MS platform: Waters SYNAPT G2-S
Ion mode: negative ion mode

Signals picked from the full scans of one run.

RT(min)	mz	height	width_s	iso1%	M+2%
14.75	235.9099	1.8e2	6	-	-
14.77	264.8700	3.4e2	5	-	-
14.77	193.9155	2.1e2	11	-	-
14.77	478.7704	2.0e2	11	-	-
14.79	279.8571	4.7e2	20	-	-
14.79	528.8236	2.7e2	10	-	-
14.80	460.8308	3.9e2	6	-	-
14.80	408.8402	2.0e2	8	-	-
14.80	281.8562	1.4e2	10	-	-
14.82	343.8064	3.0e2	15	-	-
14.82	391.8426	3.0e2	13	-	-
14.82	344.8120	3.0e2	16	-	-
14.84	254.9175	3.4e2	6	-	-
14.84	574.7585	3.1e2	21	-	-
14.84	156.8938	2.2e2	24	-	-
14.85	235.9305	4.5e2	11	-	-
14.85	274.8839	4.0e2	4	-	-
14.85	323.8582	2.7e2	13	-	-
14.85	424.7929	1.9e2	13	-	-
14.87	322.8719	2.7e2	6	-	-
14.87	102.9717	2.0e2	6	-	-
14.87	316.8549	1.9e2	8	-	-
14.90	430.8004	2.2e2	7	-	-
14.91	367.8651	2.7e2	4	-	-
14.91	328.9042	2.2e2	7	-	-
14.91	486.7640	1.7e2	5	-	-
14.93	392.8515	5.0e2	10	-	-
14.93	359.8711	3.3e2	8	-	-
14.93	505.8013	3.2e2	5	-	-
